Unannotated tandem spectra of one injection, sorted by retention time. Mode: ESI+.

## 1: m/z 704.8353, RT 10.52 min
87.0438 74
158.9628 170
226.9522 999
227.9507 63
294.9422 77
362.9223 275
365.1376 249
430.9154 722
487.3356 66
498.9028 216
690.8036 62
701.3990 75
704.8361 124

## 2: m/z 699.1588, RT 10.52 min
90.9763 67
117.0924 80
158.9666 220
175.1349 132
215.1445 147
226.9535 999
227.9613 76
233.1744 103
247.8343 101
267.1791 97
325.2182 67
362.9210 158
430.9161 495
467.3142 72
498.9024 140
525.3557 113
559.5283 88
680.4761 102

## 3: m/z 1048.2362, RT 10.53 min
208.9611 19
226.9513 137
228.9582 43
242.9219 22
268.9626 26
362.9231 21
430.9127 35
566.8971 27
795.5194 22
1017.6530 25
1024.2030 30
1024.6907 27
1044.7241 30
1045.7605 20
1046.2511 40
1046.5643 32
1046.7089 395
1048.2352 999

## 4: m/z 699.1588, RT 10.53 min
158.9655 178
175.1329 94
186.1267 66
226.9518 999
233.1853 65
267.1786 111
273.1925 59
362.9313 161
429.2811 72
430.9138 277
438.2853 77
447.2937 60
467.3200 86
496.3351 104
498.9052 112
525.3643 91
566.8987 89
696.1284 113

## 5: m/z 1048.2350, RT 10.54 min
226.9527 74
336.9276 17
337.1067 16
362.9288 21
703.8926 16
828.5573 17
981.0502 16
995.2046 19
1017.6821 17
1023.6998 17
1024.1908 32
1044.7145 18
1045.2570 31
1045.7228 23
1046.2562 31
1046.6129 44
1046.7081 319
1048.2272 999

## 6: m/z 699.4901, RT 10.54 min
90.9770 138
157.1213 91
158.9628 519
226.9511 999
247.8284 114
267.1739 137
362.9243 289
430.9075 312
438.2902 85
447.2860 111
487.3214 88
498.8997 102
525.3624 103
566.8965 99
621.4308 82
679.4648 93
680.7156 92
696.4835 157

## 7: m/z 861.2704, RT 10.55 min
158.9663 50
213.1140 24
226.9536 82
313.1976 37
420.8879 24
488.8759 21
524.8225 21
559.5154 33
777.3174 20
778.3707 24
796.8263 28
803.2226 24
852.0039 21
853.5714 21
859.2991 31
859.6059 43
859.7488 22
861.2666 999

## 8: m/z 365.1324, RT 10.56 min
90.9761 174
158.9640 173
163.0027 12
226.9510 258
227.9531 22
228.9568 9
363.2484 16
365.1357 999

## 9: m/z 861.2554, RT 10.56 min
87.0440 24
158.9652 64
216.9239 20
226.9522 129
284.9182 20
362.9206 23
687.4583 21
802.8874 41
803.5704 30
832.7649 24
836.3566 22
837.8044 22
843.8011 23
857.6914 24
858.5790 24
859.2797 56
859.6129 69
861.2668 999

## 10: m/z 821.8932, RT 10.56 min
87.0434 70
88.0469 63
90.9769 94
158.9637 110
226.9517 132
362.9221 60
385.9174 64
430.9118 95
437.8893 60
785.5218 89
785.9999 75
802.9019 209
803.2225 202
803.2702 94
803.5506 113
803.8999 181
804.5549 65
821.8840 999

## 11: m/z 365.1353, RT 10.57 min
90.9765 141
105.0331 7
158.9635 134
162.9989 13
176.9624 7
209.0891 7
226.9505 191
227.9571 12
298.9773 7
363.1581 6
363.2433 12
365.1351 999

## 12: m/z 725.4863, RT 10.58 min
226.9504 125
456.9168 41
685.4351 999
686.4365 394
687.4423 100
705.4563 78
705.7907 85
706.1478 751
706.4842 765
706.8140 429
707.1555 294
707.8298 44
722.5441 43
723.1456 55
723.6097 47
723.8278 44
723.9838 96
725.4902 493

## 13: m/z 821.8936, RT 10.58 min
158.9624 253
226.9518 999
430.9122 338
503.3271 180
559.5317 154
623.4216 147
685.4400 239
785.5455 147
786.5386 206
802.5273 184
802.8870 382
803.2208 657
803.5483 308
803.8925 407
804.2399 294
818.5814 198
819.5511 217
820.2079 184

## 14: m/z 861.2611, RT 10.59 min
87.0441 20
158.9631 20
161.0758 17
226.9493 89
252.8758 17
362.9244 24
380.2432 27
438.7854 18
556.8679 17
641.4270 19
795.5468 17
803.5582 27
803.8655 18
857.5534 19
858.5895 17
859.2952 18
859.6201 60
861.2639 999

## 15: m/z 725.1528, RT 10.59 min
158.9609 43
162.9965 39
226.9483 105
255.1576 40
663.4532 38
685.4357 999
686.4373 459
690.4459 42
705.2560 39
705.6537 64
705.8002 65
706.1535 667
706.4884 716
706.8239 307
707.1473 110
721.5043 60
722.5077 63
725.1528 474

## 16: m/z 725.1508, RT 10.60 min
226.9504 195
336.9073 44
365.1339 41
420.9027 50
685.4335 877
686.4355 360
705.8021 63
706.0823 71
706.1531 859
706.4885 839
706.6305 73
706.8184 345
707.1663 117
707.4907 65
710.4688 40
722.4968 50
723.4824 80
725.1523 999

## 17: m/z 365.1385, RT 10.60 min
90.9773 181
113.9930 8
129.9859 7
158.9630 132
159.9645 11
162.9975 10
173.9563 7
183.1931 7
217.1156 6
226.9508 174
227.9452 7
228.9576 7
243.1019 9
294.9718 8
298.9684 17
314.3758 7
363.2389 12
365.1353 999

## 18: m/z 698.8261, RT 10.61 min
90.9780 99
117.0911 115
158.9658 573
226.9521 999
267.1784 85
294.9333 77
362.9258 330
380.2444 80
409.2719 166
430.9093 470
467.3076 110
467.8080 151
496.3069 86
498.8951 146
559.5178 135
622.4245 75
679.4626 85
680.7350 127

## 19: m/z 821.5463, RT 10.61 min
90.9772 376
226.9468 477
325.9006 201
634.8871 231
685.4318 306
720.5032 226
785.5150 477
785.8498 206
786.0372 216
786.5358 391
802.8947 878
803.2306 999
803.5519 813
803.8580 296
803.9017 301
818.5847 241
819.5731 291
819.8629 326

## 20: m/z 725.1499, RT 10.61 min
158.9655 94
216.9267 57
226.9510 182
362.9273 62
438.2954 54
685.3692 66
685.4354 847
686.4380 333
687.4316 152
706.1558 590
706.4827 803
706.8222 545
707.1564 255
707.5009 65
721.4636 50
722.5198 58
723.4594 77
725.1512 999

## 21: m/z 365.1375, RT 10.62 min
90.9759 141
158.9637 202
160.9626 8
161.0239 7
162.9965 11
163.0743 16
226.9505 160
229.0041 9
240.0877 6
243.0916 9
269.3218 11
294.9365 11
301.1727 7
307.1505 7
363.2439 9
365.1358 999

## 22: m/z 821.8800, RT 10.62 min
158.9614 121
226.9509 262
362.9319 93
430.9169 117
675.1284 76
706.1936 84
706.8241 87
785.5340 75
786.0161 73
802.8842 232
803.0353 81
803.1555 76
803.2292 211
803.5571 197
803.8903 112
806.5407 99
816.3199 85
821.8893 999

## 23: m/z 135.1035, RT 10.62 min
115.0553 39
120.0783 42
121.0895 190
132.0796 42
135.1038 999

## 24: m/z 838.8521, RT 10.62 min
158.9677 112
173.0791 55
226.9516 999
294.9309 57
362.9285 371
363.9172 55
430.9122 323
498.9109 106
566.8948 362
634.8796 216
702.8647 155
770.8738 70
806.5370 64
821.5524 143
821.9019 61
835.1592 72
836.5172 63
836.5886 73

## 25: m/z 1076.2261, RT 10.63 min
158.9618 118
226.9517 320
243.9383 58
294.9405 102
337.1003 65
362.9210 236
430.9143 234
498.9034 88
566.8912 80
702.8574 58
770.8405 58
990.1754 64
1047.2070 106
1047.7211 120
1048.2582 62
1048.7552 55
1053.2313 97
1076.2173 999

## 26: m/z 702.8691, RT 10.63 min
90.9759 49
158.9623 225
226.9506 999
267.1767 50
294.9471 47
313.2008 46
362.8862 47
362.9241 124
371.2344 49
380.2485 66
409.2682 55
430.9146 316
498.9027 109
566.8917 57
679.4525 69
691.9827 46
699.4582 83
699.9690 142

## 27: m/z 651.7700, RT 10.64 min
158.9648 82
226.9532 72
337.0387 31
337.1042 999
338.1069 155
339.1091 47
362.9231 68
379.9227 45
447.8991 53
590.0712 36
648.4506 138
648.7989 52
649.0861 38
649.4196 112
651.7735 120

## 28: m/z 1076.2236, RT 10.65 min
158.9637 161
216.9222 40
226.9512 508
294.9382 41
362.9286 216
430.9176 188
532.8766 45
566.8791 55
634.8853 48
702.8641 65
770.8695 111
989.6890 43
1046.7051 39
1047.7260 48
1053.6735 41
1073.6737 61
1073.7246 48
1076.2291 999

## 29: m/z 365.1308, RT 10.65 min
90.9769 194
91.9770 8
95.0485 9
158.9632 153
161.0137 7
172.9816 9
219.1109 7
226.9153 12
226.9518 185
227.9595 14
237.1420 9
268.9589 7
298.9614 7
329.2182 7
335.0984 11
349.1861 7
363.2538 35
365.1355 999

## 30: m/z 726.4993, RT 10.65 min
226.9516 71
247.1643 31
685.4349 389
686.4332 179
687.4187 31
705.7990 70
706.1483 361
706.4886 434
706.8240 336
707.1539 120
723.1675 60
724.2295 46
724.4407 36
724.5062 65
724.6499 38
724.8156 999
724.9990 48
726.5025 101

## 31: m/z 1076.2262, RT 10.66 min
158.9623 57
226.9490 407
337.1039 39
362.9259 182
430.9139 89
498.8951 56
702.8799 33
770.8550 62
838.8155 57
906.8279 72
989.1553 50
1003.1946 38
1047.7384 63
1048.2343 76
1052.7266 70
1053.7323 41
1072.8086 46
1076.2290 999

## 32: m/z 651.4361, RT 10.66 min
90.9769 45
158.9628 105
226.9519 97
243.9410 115
337.0641 40
337.1028 999
338.1077 171
447.8957 56
648.1055 70
648.4155 59
649.4351 76
651.4440 394

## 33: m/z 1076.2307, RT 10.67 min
226.9521 217
268.9593 32
298.9795 31
362.9269 72
430.9132 89
532.9497 29
566.8954 65
770.8486 72
906.8356 30
995.1707 34
1047.2118 41
1047.6866 30
1048.2462 38
1048.7313 32
1053.2383 36
1073.2269 65
1073.7417 30
1076.2244 999

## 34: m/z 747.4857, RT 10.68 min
158.9645 254
200.9509 422
226.9516 637
430.9151 234
472.9346 208
701.4752 198
709.3704 211
710.3859 280
724.8198 999
725.1498 785
725.4767 939
725.8168 547
726.1623 336
744.1547 557
744.5010 290
744.8334 293
745.1724 336
747.4944 673

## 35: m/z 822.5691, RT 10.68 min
226.9499 679
362.9243 159
447.8992 164
467.3077 111
498.8959 145
652.2036 106
725.8600 124
786.0196 256
802.8873 391
803.2201 314
803.5605 219
803.9022 108
818.7264 119
820.2319 169
820.5794 328
820.8594 140
821.0532 243
822.5598 999

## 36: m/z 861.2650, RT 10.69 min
157.1297 29
158.9623 32
216.9232 26
226.9499 66
331.2060 16
362.9348 55
409.2919 18
467.3057 19
621.4301 17
634.8566 18
802.8850 17
803.2365 22
843.9674 28
857.6721 21
858.5733 26
859.6215 33
859.7640 35
861.2652 999

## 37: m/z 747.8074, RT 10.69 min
158.9637 205
226.9498 272
337.1012 94
437.1978 119
709.4000 186
724.7502 115
724.8219 305
725.1479 616
725.4886 999
725.8173 399
726.1613 438
744.1530 381
744.5045 258
744.8319 315
745.1710 92
745.1993 121
745.4211 90
745.4870 125

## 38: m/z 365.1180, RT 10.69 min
90.9769 858
92.9820 39
129.9856 66
158.9632 718
159.9663 32
176.9710 32
226.8934 35
226.9500 999
227.9612 38
228.9554 93
230.9823 62
243.0925 55
298.9763 59
301.1763 38
345.0480 43
363.1553 33
363.2056 62
363.2451 51

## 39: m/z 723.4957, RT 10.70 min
87.0413 133
158.9666 139
226.9478 344
337.1040 114
362.9256 133
420.8886 131
429.2910 101
430.9160 144
685.3550 103
685.4348 999
686.4395 410
706.1486 281
706.4244 129
706.4902 249
713.1386 103
720.4858 141
721.4907 154
723.4946 192

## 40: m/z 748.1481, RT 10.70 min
90.9751 80
158.9648 183
200.9520 165
226.9525 363
311.9441 91
430.9098 112
447.9255 89
706.1575 94
711.3748 115
724.8212 632
725.1538 815
725.4849 999
725.8265 700
726.1652 218
726.5012 92
744.1609 112
744.4943 314
744.8577 181

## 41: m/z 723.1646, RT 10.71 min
87.0430 95
226.9504 104
371.2271 85
430.9116 139
447.9042 97
473.2674 80
685.4384 999
686.4268 259
705.4794 71
706.1450 122
706.5013 100
709.4758 80
711.1360 70
713.9957 86
719.6022 82
720.4207 92
721.5121 184

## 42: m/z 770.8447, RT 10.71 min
158.9640 249
226.9518 999
227.9562 93
294.9388 95
296.9947 66
362.9248 292
430.9124 258
498.9032 167
566.8925 237
567.8831 64
634.8743 106
702.8751 60
725.1511 78
725.4844 78
744.8139 58
767.5075 79
767.7778 89
769.1917 87

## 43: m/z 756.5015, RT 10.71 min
158.9645 305
216.9209 120
226.9531 999
337.1048 176
362.9278 183
445.2296 129
520.9459 116
614.3776 139
639.9691 126
686.4407 166
706.4843 120
707.8142 120
733.4832 239
735.4929 126
738.9899 126
753.2307 143
753.5068 269
756.4951 773

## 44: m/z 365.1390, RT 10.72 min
90.9763 112
158.9644 151
226.9501 204
227.9565 10
243.1001 18
296.9995 7
363.2185 7
363.2493 22
365.1361 999

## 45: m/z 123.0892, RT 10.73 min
83.0612 61
96.0822 66
123.0908 999

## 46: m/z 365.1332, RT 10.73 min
90.9774 168
92.9808 7
111.1175 9
134.8624 10
135.0038 5
158.9641 165
161.0183 15
163.0006 12
213.8106 6
218.2019 7
226.8980 7
226.9517 176
227.9557 14
243.1035 23
319.1464 6
363.2471 37
363.2909 8
365.1353 999

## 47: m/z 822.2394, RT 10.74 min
156.1380 155
226.9507 370
331.2343 142
362.9290 184
430.9177 228
498.9013 137
583.9175 127
596.3770 168
725.1573 168
785.5175 168
786.0297 127
797.5186 160
802.8859 256
803.5643 430
818.5499 135
820.2358 235
820.5562 290
822.2338 999

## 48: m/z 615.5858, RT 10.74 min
107.9653 79
175.9587 61
226.9518 324
253.8980 72
337.1005 145
343.2187 105
381.2934 61
437.0043 59
476.9941 66
573.4020 66
611.8116 53
611.8900 70
612.3884 99
612.4709 61
612.9761 61
613.4011 90
613.5731 55
615.5850 999

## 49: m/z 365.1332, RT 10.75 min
90.9764 179
158.9635 288
162.9989 20
226.9514 292
243.0981 13
298.9756 17
363.2502 16
365.1375 999

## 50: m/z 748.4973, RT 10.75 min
158.9667 214
201.9595 99
226.9519 428
270.9756 141
365.1411 99
437.1910 99
709.3827 170
710.3799 126
724.8145 496
725.1556 840
725.4861 999
725.8387 986
726.1672 648
726.5057 410
726.8367 399
744.5031 238
744.8257 128
748.4992 291

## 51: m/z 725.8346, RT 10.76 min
99.0807 12
226.9512 20
337.1035 11
344.2784 12
663.1550 11
685.4391 171
686.4449 74
687.4405 24
706.1501 14
706.4899 37
706.8059 16
723.5317 15
723.8536 17
723.9398 17
723.9984 40
724.1828 25
724.2573 48
725.8364 999

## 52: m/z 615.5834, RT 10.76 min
168.0726 43
226.9548 114
337.1125 41
337.1459 36
390.9659 39
479.2007 44
573.3618 60
576.9439 37
611.8895 97
611.9261 50
612.3018 34
612.4166 70
612.7400 33
612.8998 34
613.1078 35
613.4193 66
613.7474 57
615.5808 999

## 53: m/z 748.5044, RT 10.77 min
135.0072 106
226.9534 438
270.9705 106
430.9167 173
709.3903 173
724.8154 485
725.1552 377
725.4937 999
725.8365 765
726.1674 494
726.5002 368
726.8330 310
744.5139 160
744.8560 137
745.1681 249
745.5017 141
746.3502 175
748.5012 124

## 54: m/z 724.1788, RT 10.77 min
87.0447 79
200.1227 90
226.9514 249
420.8808 92
445.2743 82
519.0342 84
682.1592 102
685.4406 999
685.8972 84
686.4481 215
704.9707 121
705.4548 100
719.8968 79
720.4667 107
721.4581 174
721.5119 151
722.4988 98
722.5798 89

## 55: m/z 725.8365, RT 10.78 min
87.0441 22
226.9498 29
685.4354 159
686.4428 55
687.4526 26
705.8044 16
706.1503 20
706.4866 22
707.1573 12
723.1707 17
723.4941 32
723.7575 13
723.8470 23
723.9846 15
724.0027 16
724.1799 24
724.2477 34
725.8333 999

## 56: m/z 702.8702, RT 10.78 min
90.9776 54
158.9643 188
226.9522 999
227.9517 61
362.9246 235
365.1362 91
366.1498 34
430.9170 484
498.9038 94
566.8872 59
567.8964 43
669.4241 37
698.8535 36
698.9685 85
699.4583 138
699.8946 34
699.9699 41
701.1453 65

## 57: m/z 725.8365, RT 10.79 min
158.9659 13
216.9184 10
226.9522 31
362.9282 10
685.4335 111
686.4410 48
687.4482 12
706.1500 25
706.4877 16
706.8209 18
710.4890 11
722.5068 10
723.5083 13
723.8469 17
723.9900 20
724.1762 25
724.2518 17
725.8348 999

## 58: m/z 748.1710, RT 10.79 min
90.9787 97
135.0044 127
158.9665 97
226.9516 433
270.9784 109
709.3751 98
724.8154 185
725.1536 167
725.5011 953
725.8336 999
726.1713 621
726.5085 484
726.8380 250
727.1784 97
744.1702 160
744.4949 236
744.8420 373
745.1629 142

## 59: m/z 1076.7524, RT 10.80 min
158.9645 120
226.9519 525
258.9639 75
294.9363 55
362.9254 255
428.8916 48
430.9226 136
431.9086 56
498.9019 90
566.8839 50
662.9374 48
770.8434 103
906.8405 65
910.8787 60
944.8741 50
1047.6962 55
1074.7335 58
1076.7556 999

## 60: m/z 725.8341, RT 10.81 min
158.9668 9
186.1231 9
226.9531 17
389.2498 8
420.8891 13
447.3002 8
685.4357 110
686.4412 42
687.4437 9
706.1528 11
706.4779 16
723.1686 12
723.4916 13
723.8521 8
723.9946 12
724.1943 15
724.2504 39
725.8354 999

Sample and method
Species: Homo sapiens
Acquired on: maXis
This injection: material: feces
Data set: Danone fermentation study
